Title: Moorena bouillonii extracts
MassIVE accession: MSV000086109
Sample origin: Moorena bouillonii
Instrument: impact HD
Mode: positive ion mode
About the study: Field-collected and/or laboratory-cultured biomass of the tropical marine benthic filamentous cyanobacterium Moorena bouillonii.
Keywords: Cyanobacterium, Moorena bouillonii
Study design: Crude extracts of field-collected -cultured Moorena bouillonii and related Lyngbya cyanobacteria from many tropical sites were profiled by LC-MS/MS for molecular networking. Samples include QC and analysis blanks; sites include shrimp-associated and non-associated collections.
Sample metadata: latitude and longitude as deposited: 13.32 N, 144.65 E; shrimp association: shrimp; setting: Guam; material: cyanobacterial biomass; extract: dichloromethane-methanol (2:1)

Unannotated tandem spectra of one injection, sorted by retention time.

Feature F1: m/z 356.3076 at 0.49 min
105.0415 210
114.1000 126
142.1355 181
156.1515 65
168.1156 71
170.1691 894
171.1726 88
182.1347 127
184.1861 261
200.1444 123
219.1570 83
238.2017 121
242.1960 420
243.1996 67
256.2128 999
257.2173 115
270.2286 96
338.2968 392
339.8941 62
354.2326 82
354.2681 82
356.3071 426

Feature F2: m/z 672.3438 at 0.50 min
100.0830 627
128.0816 102
135.0560 54
146.0942 97
155.0414 71
156.0798 129
164.0858 50
176.0870 133
192.0833 330
220.0803 163
224.1483 70
233.1132 111
242.1605 78
282.1513 86
301.1804 72
303.1957 50
319.1914 87
347.1880 999
348.1913 227
378.2137 52
474.2924 494
475.2953 157

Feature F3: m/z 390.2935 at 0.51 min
105.0415 853
106.0449 88
109.0369 33
134.0720 27
135.0555 34
149.0007 44
176.1237 286
177.1265 55
190.1399 97
204.1573 832
205.1603 112
218.1732 297
219.1767 42
258.1721 42
272.1869 81
276.1835 333
277.1862 56
290.1997 999
291.2038 180
304.2164 89
372.2838 85
390.2950 166

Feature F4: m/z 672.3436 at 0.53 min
100.0829 605
121.0386 47
128.0815 87
135.0558 65
146.0943 88
155.0415 76
156.0797 124
164.0856 58
176.0866 131
192.0833 328
220.0805 169
224.1491 75
233.1131 113
242.1604 84
282.1507 88
301.1796 80
319.1912 84
347.1879 999
348.1911 246
378.2141 55
474.2922 487
475.2952 157

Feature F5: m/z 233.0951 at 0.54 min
105.0415 38
107.0212 28
108.9831 32
123.9959 32
144.0209 135
151.0095 999
152.0125 54
153.0061 41
233.0947 100

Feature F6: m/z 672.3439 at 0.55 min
100.0829 657
101.0861 57
128.0814 125
135.0557 57
146.0945 97
155.0413 92
156.0799 113
164.0851 54
176.0869 97
192.0831 324
220.0802 141
224.1483 71
233.1125 116
242.1605 82
282.1506 91
301.1797 64
319.1910 76
347.1877 999
348.1910 235
378.2141 51
474.2927 480
475.2964 152

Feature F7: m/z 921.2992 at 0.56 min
100.0829 999
101.0865 62
200.0192 27
327.2202 28
541.0844 27
577.0616 30
579.0593 26
827.2823 23
885.3221 399
886.3229 190
887.3206 193
888.3251 76
889.3224 22
921.2990 429

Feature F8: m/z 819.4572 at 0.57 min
150.0686 407
164.0857 310
178.1029 275
196.0769 55
238.1272 246
306.1606 240
373.2048 632
374.2075 110
377.2357 518
378.2391 120
390.1493 73
405.2318 999
406.2361 219
415.2171 253
416.2213 74
419.2442 45
517.2524 78
554.3186 80
582.3165 759
583.3187 238
584.3252 52
819.4644 51

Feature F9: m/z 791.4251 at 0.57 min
88.0444 126
150.0703 119
164.0857 426
165.0905 55
194.0631 86
222.0600 99
238.1296 87
263.1625 256
264.1650 50
291.1560 113
326.1291 287
362.1984 199
368.1757 74
386.1914 126
406.2261 91
450.2419 68
483.2479 186
501.2571 999
502.2615 244
503.2629 82
773.4153 69
791.4238 134

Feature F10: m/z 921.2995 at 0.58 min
85.0568 23
100.0829 999
101.0862 71
200.0189 21
327.2186 21
541.0851 20
577.0613 29
863.3043 23
885.3216 311
886.3234 150
887.3206 140
888.3223 58
921.2985 326

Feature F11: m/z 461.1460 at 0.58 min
100.0828 999
101.0851 43
105.0410 37
107.0576 200
115.0031 38
140.0827 51
143.0379 76
153.0676 41
153.9735 35
171.0358 33
171.9852 177
182.0073 393
183.0120 51
196.0246 45
200.0195 559
201.0209 55
202.0170 35
349.1216 54
353.0186 201
354.0208 37
371.0290 86
459.2357 45

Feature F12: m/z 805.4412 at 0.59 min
88.0447 105
164.0856 651
165.0888 73
178.1027 356
194.0626 98
222.0599 94
238.1291 65
277.1779 232
305.1752 143
326.1288 226
327.1328 60
368.1777 54
376.2153 210
386.1892 127
420.2435 85
483.2429 136
484.2515 61
501.2564 999
502.2597 340
503.2617 64
787.4298 54
805.4421 235

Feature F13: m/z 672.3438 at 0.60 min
100.0828 566
101.0866 67
128.0808 95
146.0955 82
155.0417 69
156.0807 114
164.0841 97
176.0882 75
192.0829 334
220.0806 189
224.1474 89
229.1392 93
242.1609 98
282.1496 97
301.1786 67
303.1966 68
319.1911 128
347.1879 999
348.1909 298
367.2356 107
474.2933 561
475.2981 140

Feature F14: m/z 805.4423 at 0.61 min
88.0450 115
150.0687 55
164.0857 785
165.0888 78
178.1029 70
194.0633 104
222.0597 100
238.1296 78
277.1792 253
298.1329 52
305.1757 122
326.1290 253
368.1783 53
376.2162 188
386.1896 121
420.2439 70
483.2466 141
501.2570 999
502.2605 315
503.2625 62
787.4312 52
805.4415 185

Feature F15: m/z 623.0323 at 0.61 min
289.9318 54
331.9445 79
351.9513 66
353.9468 42
393.9639 170
413.9711 113
415.9666 117
455.9836 148
457.9789 46
475.9903 170
477.9861 320
540.0043 831
541.0066 104
558.0161 268
561.3007 55
623.0320 999

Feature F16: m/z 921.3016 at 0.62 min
85.0574 24
100.0826 999
101.0860 48
200.0187 28
267.1925 23
541.0850 25
577.0693 28
579.0620 22
597.0972 26
635.3029 77
636.3095 41
843.3050 21
861.2996 61
863.3077 127
864.3126 68
865.3085 26
885.3221 473
886.3242 174
887.3179 153
888.3156 77
921.3008 489

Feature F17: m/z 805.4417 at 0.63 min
88.0446 153
150.0688 57
164.0855 835
165.0887 101
194.0623 113
222.0596 106
238.1280 85
277.1784 271
298.1327 58
305.1754 129
326.1285 261
327.1326 52
376.2151 180
386.1893 136
420.2435 77
483.2454 141
484.2486 50
501.2566 999
502.2592 318
503.2617 61
787.4304 50
805.4410 176

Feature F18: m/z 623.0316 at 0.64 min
289.9318 45
331.9443 103
351.9521 69
353.9472 40
393.9650 184
413.9716 119
415.9664 107
455.9829 160
457.9804 42
475.9905 203
477.9855 330
540.0042 860
541.0073 101
558.0158 281
623.0315 999

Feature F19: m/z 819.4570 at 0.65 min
88.0450 25
178.1027 999
179.1061 116
194.0630 24
291.1949 38
319.1915 36
326.1298 69
386.1894 29
390.2316 42
483.2456 43
501.2565 328
502.2601 102
819.4574 117

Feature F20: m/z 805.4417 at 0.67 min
88.0448 119
150.0683 48
164.0855 779
165.0894 95
194.0627 106
222.0598 94
238.1292 68
277.1784 252
278.1811 44
298.1324 55
305.1751 123
326.1289 234
368.1792 56
376.2158 175
386.1896 122
420.2441 73
483.2459 135
501.2565 999
502.2597 341
503.2628 56
787.4327 52
805.4426 183

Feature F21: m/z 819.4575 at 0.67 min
88.0445 32
178.1026 999
179.1057 132
194.0627 22
222.0600 23
291.1953 34
319.1914 49
326.1289 59
386.1891 38
390.2324 40
483.2444 33
501.2562 297
502.2603 94
819.4572 111

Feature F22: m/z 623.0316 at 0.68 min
289.9324 52
331.9441 106
351.9516 72
373.9574 40
393.9639 178
413.9709 110
415.9676 117
455.9835 157
457.9789 57
475.9903 169
477.9857 317
478.9852 35
540.0044 911
541.0079 97
558.0153 285
623.0316 999

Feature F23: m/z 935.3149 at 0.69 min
85.0571 22
100.0829 999
101.0864 69
214.0368 27
327.2177 21
555.1006 22
591.0781 24
827.2797 20
899.3375 356
900.3408 166
901.3366 166
902.3365 67
935.3141 428

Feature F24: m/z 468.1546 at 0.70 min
100.0830 999
101.0864 67
107.0574 224
115.0044 30
140.0833 31
143.0387 63
153.0685 27
153.9729 41
171.0363 32
171.9858 160
178.0124 31
196.0243 542
197.0275 58
198.0199 26
214.0366 591
215.0398 72
312.9840 46
347.1257 25
356.1318 48
367.0344 195
368.0381 29
385.0459 82

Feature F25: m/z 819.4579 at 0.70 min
88.0451 22
178.1028 999
179.1062 133
194.0630 26
222.0600 23
291.1964 37
319.1919 51
326.1294 56
386.1898 39
390.2333 39
483.2454 34
501.2570 320
502.2602 92
819.4589 118

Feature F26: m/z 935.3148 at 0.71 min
85.0572 23
100.0829 999
101.0862 69
214.0362 26
327.2181 20
555.1011 24
591.0782 25
899.3374 344
900.3397 163
901.3359 168
902.3389 60
935.3135 384

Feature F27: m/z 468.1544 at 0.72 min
100.0828 999
101.0863 63
107.0574 214
115.0034 33
135.0553 28
140.0830 41
143.0387 56
153.0685 24
153.9730 38
171.0369 30
171.9856 174
178.0132 32
196.0242 528
197.0273 53
198.0205 25
214.0363 551
215.0398 58
312.9840 48
356.1314 52
367.0342 199
368.0380 43
385.0462 68

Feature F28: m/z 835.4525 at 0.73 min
88.0448 33
121.0386 32
161.0379 134
178.1028 999
179.1061 123
194.0982 49
222.0603 33
222.0962 176
274.1325 56
326.1293 72
335.1877 40
345.1707 37
386.1885 33
483.2449 97
501.2573 254
502.2577 79
643.3029 49
756.3871 36
757.3912 35
774.3975 173
775.4016 85
835.4519 280

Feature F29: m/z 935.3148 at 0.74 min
85.0571 21
100.0829 999
101.0863 62
214.0357 25
591.0783 24
899.3376 313
900.3407 150
901.3357 146
902.3387 58
935.3151 360

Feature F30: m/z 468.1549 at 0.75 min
100.0830 999
101.0861 51
107.0574 219
115.0034 36
135.0556 27
140.0832 40
143.0383 65
153.0685 32
153.9717 35
171.0369 31
171.9854 158
196.0243 487
197.0271 39
214.0364 512
215.0398 56
312.9858 44
347.1247 28
349.0236 27
356.1322 56
367.0343 168
368.0384 32
385.0457 79

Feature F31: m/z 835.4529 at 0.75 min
88.0453 39
161.0378 131
178.1026 999
179.1057 123
194.0990 42
222.0965 158
246.1345 35
274.1312 63
326.1290 77
335.1861 34
345.1720 38
368.1789 34
483.2462 91
484.2467 33
501.2568 247
502.2585 67
643.3019 46
756.3909 50
757.3933 42
774.4000 161
775.4015 92
835.4536 257

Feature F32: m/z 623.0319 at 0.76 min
289.9321 57
331.9448 88
351.9513 68
393.9641 171
395.9611 37
413.9706 101
415.9670 106
455.9832 147
457.9789 45
475.9899 164
477.9859 301
478.9831 35
540.0047 756
541.0071 80
558.0149 267
623.0319 999

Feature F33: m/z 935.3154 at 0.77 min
85.0575 25
100.0829 999
101.0858 57
214.0364 28
591.0777 22
593.0760 22
899.3382 283
900.3413 143
901.3359 142
902.3377 55
935.3132 335

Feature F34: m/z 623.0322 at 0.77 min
289.9315 63
290.9168 41
331.9455 99
351.9510 77
353.9479 43
373.9571 40
393.9638 186
413.9713 109
415.9666 117
455.9835 166
457.9787 58
475.9898 184
477.9852 325
478.9829 38
540.0046 912
541.0059 96
558.0152 270
623.0327 999

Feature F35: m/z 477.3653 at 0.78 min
100.0830 26
234.1698 15
262.1672 22
350.2606 581
351.2639 144
352.2661 18
363.2914 31
433.3728 15
477.3647 999

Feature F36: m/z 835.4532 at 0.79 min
161.0385 165
163.0791 40
178.1025 999
179.1057 169
194.0644 35
194.0977 55
222.0962 156
274.1333 62
326.1290 117
335.1892 36
386.1905 47
407.2147 38
483.2485 97
501.2574 219
502.2610 96
533.3221 50
643.2991 40
756.3860 51
757.3903 38
774.4001 160
775.4020 92
835.4498 294

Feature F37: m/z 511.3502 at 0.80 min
100.0825 25
105.0414 225
106.0449 23
113.0328 9
135.0554 19
144.0792 12
146.0936 12
208.0260 14
209.1007 12
262.1674 13
382.2537 22
384.2464 410
385.2494 107
386.2558 14
397.2793 16
509.3545 57
511.3503 999

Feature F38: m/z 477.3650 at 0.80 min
100.0826 41
105.0417 17
171.9847 13
196.0237 36
214.0361 37
234.1704 14
262.1663 29
350.2606 598
351.2633 152
352.2668 15
363.2931 26
433.3741 16
477.3647 999

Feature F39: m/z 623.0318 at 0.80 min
287.9367 46
289.9319 57
331.9436 100
351.9514 61
373.9577 38
393.9637 187
413.9702 114
415.9670 102
455.9838 149
457.9796 50
475.9900 182
477.9850 315
540.0042 836
541.0060 91
558.0150 276
623.0312 999

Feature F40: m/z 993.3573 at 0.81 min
100.0830 999
101.0861 76
595.0956 112
596.0995 60
597.0969 68
631.0718 103
633.0787 68
633.1093 67
649.1233 43
651.1276 45
939.3680 284
940.3797 150
941.3683 103
942.3694 56
957.3733 140
958.3805 67
959.3843 73
975.3469 308
976.3510 122
977.3458 197
978.3422 110
993.3582 312

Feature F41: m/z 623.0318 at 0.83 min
269.9241 41
289.9324 52
331.9449 95
351.9520 73
353.9483 40
393.9637 166
413.9708 121
415.9669 119
455.9824 153
457.9780 53
475.9893 174
477.9855 308
540.0042 834
541.0056 91
558.0145 261
623.0318 999

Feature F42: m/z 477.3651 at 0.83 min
100.0827 48
105.0408 27
136.0512 16
168.0800 22
185.1102 15
196.0241 22
214.0362 48
244.0967 27
262.1694 25
348.1647 30
350.2609 641
351.2640 129
352.2679 15
363.2932 31
433.3726 14
477.3647 999

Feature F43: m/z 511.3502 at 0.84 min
100.0826 15
105.0413 183
106.0448 26
135.0557 9
146.0943 10
208.0265 10
262.1670 13
384.2462 380
385.2495 101
386.2528 15
397.2774 16
509.3557 25
511.3505 999

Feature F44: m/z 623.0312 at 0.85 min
125.9655 38
269.9247 37
287.9354 42
289.9323 70
290.9166 41
329.9483 43
331.9440 120
351.9509 94
353.9467 39
373.9559 45
393.9639 227
413.9704 135
415.9672 135
455.9824 189
457.9785 70
475.9899 219
477.9859 340
478.9834 39
540.0038 931
541.0090 101
558.0155 303
623.0309 999

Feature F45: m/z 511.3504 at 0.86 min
105.0414 160
106.0455 11
146.0947 17
262.1660 12
382.2501 10
384.2462 405
385.2498 112
386.2513 16
397.2809 17
467.3568 9
509.3568 29
511.3501 999

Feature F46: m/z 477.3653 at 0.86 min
100.0833 81
105.0412 55
107.0572 25
136.0509 40
146.0950 15
168.0813 62
171.9842 32
185.1094 28
196.0243 78
214.0369 83
244.0970 74
247.0978 30
262.1669 28
321.2072 35
339.2182 17
348.1670 56
350.2610 662
351.2642 158
352.2674 28
363.2950 31
367.0329 19
477.3649 999

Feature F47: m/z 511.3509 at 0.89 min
86.0643 13
100.0835 22
105.0413 234
106.0453 28
113.0316 12
121.0381 13
166.0607 18
182.0955 13
262.1623 23
364.2437 18
382.2484 15
384.2454 376
385.2481 117
386.2526 21
397.2776 18
425.1965 58
426.2032 22
477.3272 12
509.2350 18
509.2727 14
509.3528 49
511.3500 999

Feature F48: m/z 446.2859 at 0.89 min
105.0408 32
133.0760 6
136.0372 269
137.0378 9
137.1062 7
244.0979 41
245.1009 11
251.1853 15
306.1940 6
314.1783 40
315.1837 7
376.1635 7
378.1834 7
388.2440 6
396.2451 9
412.1945 6
414.2567 9
416.2700 20
417.2795 7
443.3232 8
444.3387 9
446.2830 999

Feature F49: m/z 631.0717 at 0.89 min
105.0427 50
214.0362 39
245.1046 30
278.0240 26
290.1989 41
345.1064 27
359.1383 29
394.0420 32
466.1025 225
467.1031 94
468.0986 85
513.2687 26
551.1066 29
595.0927 999
596.0953 213
597.0935 299
598.0992 98
628.3757 35
629.2804 27
629.3105 38
629.3864 35
631.0751 32

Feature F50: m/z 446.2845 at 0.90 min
95.0573 9
100.0828 8
105.0415 26
107.0560 9
121.0390 9
128.0833 9
133.0389 8
136.0372 319
137.0404 12
164.0868 11
244.0976 57
245.1017 13
248.1891 8
251.1877 17
314.1779 20
374.2204 8
376.1647 7
409.1675 7
414.2521 13
416.2744 20
444.2186 8
446.2833 999

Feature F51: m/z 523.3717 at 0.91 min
100.0829 94
105.0417 36
113.0326 95
178.1033 13
234.1721 14
244.1198 17
252.1822 16
332.2124 22
396.2680 372
397.2729 100
398.2758 21
409.2991 16
415.3311 13
459.3185 74
460.3179 39
488.2782 13
491.3475 126
492.3497 47
520.3503 27
521.2719 22
521.3374 21
523.3723 999

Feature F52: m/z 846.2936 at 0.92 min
222.1337 50
334.0682 28
335.2242 60
403.1251 28
405.2430 26
406.1234 93
431.1430 22
435.2496 21
437.1877 83
438.1920 32
446.2878 38
577.1235 37
578.1343 25
714.2169 56
742.2796 50
786.2722 463
787.2761 224
788.2724 111
843.3997 27
843.4503 21
844.5190 28
846.2955 999

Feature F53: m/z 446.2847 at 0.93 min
85.0338 8
95.0564 12
100.0831 23
105.0413 38
111.0534 11
117.0434 11
121.0738 15
123.0924 8
131.0622 10
135.0892 8
136.0374 326
137.0401 19
143.0639 9
146.0953 8
153.1038 8
167.0861 8
244.0983 34
251.1828 10
314.1786 12
376.1599 17
416.2752 9
446.2831 999

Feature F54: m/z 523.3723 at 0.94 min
100.0829 154
105.0413 28
113.0319 116
114.0353 20
126.0650 15
252.1818 30
284.2127 16
332.2202 15
364.2350 20
379.2873 19
396.2673 360
397.2712 70
398.2747 13
459.3213 93
460.3228 45
463.2644 13
488.2809 28
491.3443 135
492.3503 25
520.3528 20
521.2978 16
523.3710 999

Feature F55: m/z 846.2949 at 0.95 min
119.0578 45
335.2292 51
406.1278 55
407.1283 31
415.2070 37
429.1725 47
431.1439 44
435.1668 34
436.1652 27
436.2753 27
437.1875 999
438.1892 180
446.2799 33
453.1624 33
786.2748 338
787.2744 202
788.2808 81
842.4061 67
843.4001 64
844.1747 33
844.3628 27
846.2963 661

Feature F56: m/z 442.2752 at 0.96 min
95.0555 71
100.0829 554
105.0406 88
107.0559 107
119.0587 53
136.0372 121
146.0940 999
147.0952 89
149.1099 54
163.1260 219
173.1123 170
191.1241 177
201.1099 58
209.1363 500
210.1403 95
219.1216 95
255.1459 56
336.2453 75
354.2547 185
372.2208 60
400.2616 90
442.2725 131

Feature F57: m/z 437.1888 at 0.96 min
100.0827 60
105.0422 54
114.1012 57
117.0418 19
135.0577 30
146.0940 44
173.1129 30
175.0907 20
209.1349 23
277.1287 103
303.1082 38
309.1562 264
310.1605 64
311.1655 21
336.2435 33
352.1601 48
353.1664 30
404.2395 56
434.2451 19
435.2013 23
435.2583 22
437.1886 999

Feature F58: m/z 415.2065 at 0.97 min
91.0224 50
100.0827 159
105.0412 121
107.0574 103
119.0586 999
120.0185 54
120.0618 103
121.0392 51
133.0384 45
135.0558 168
145.0767 41
146.0934 158
147.0933 41
163.1267 35
191.1245 42
266.1288 83
267.1338 44
283.1326 45
311.1292 41
382.2495 59
387.2009 97
388.2010 41

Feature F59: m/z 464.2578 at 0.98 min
100.0823 40
105.0409 67
233.1337 70
249.1330 562
250.1363 107
277.1286 208
278.1345 48
337.1532 630
338.1532 101
360.2434 253
361.2430 71
376.2387 999
377.2422 216
390.2545 248
391.2588 63
404.2360 75
426.2335 487
427.2336 117
428.2340 172
429.2352 46
462.3486 72
464.2574 565

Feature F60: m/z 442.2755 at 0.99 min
95.0567 59
100.0829 548
101.0864 51
105.0411 54
107.0572 153
109.0734 45
121.0756 57
135.0930 51
146.0944 999
147.0964 146
163.1264 268
173.1113 142
191.1243 183
201.1105 73
209.1363 440
210.1408 46
219.1214 87
255.1451 57
354.2117 130
354.2554 130
400.2617 100
442.2773 137

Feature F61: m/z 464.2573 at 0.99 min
105.0432 72
135.0542 27
233.1363 89
249.1316 323
250.1346 45
277.1292 111
337.1526 316
338.1598 72
339.1683 32
360.2428 143
361.2465 59
376.2383 657
377.2416 177
390.2554 382
391.2557 109
404.2372 67
426.2333 999
427.2368 275
428.2318 320
429.2316 85
462.3496 64
464.2570 361

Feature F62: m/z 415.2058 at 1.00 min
91.0219 42
100.0831 155
105.0418 140
107.0579 106
111.0167 60
119.0590 999
120.0191 38
120.0620 107
121.0394 37
129.0446 34
133.0390 47
133.0772 34
135.0557 153
146.0946 102
147.0982 49
266.1286 92
267.1325 71
311.1281 59
382.2523 40
387.1992 81
388.2043 34
413.2299 45

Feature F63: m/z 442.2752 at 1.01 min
93.0397 58
95.0562 59
100.0828 626
105.0413 78
107.0577 149
109.0728 54
120.0755 64
121.0749 63
146.0945 999
147.0973 108
163.1273 304
173.1121 129
191.1240 163
209.1366 538
210.1405 73
219.1214 99
255.1451 70
354.2104 196
354.2545 127
356.2080 58
400.2634 137
442.2746 166
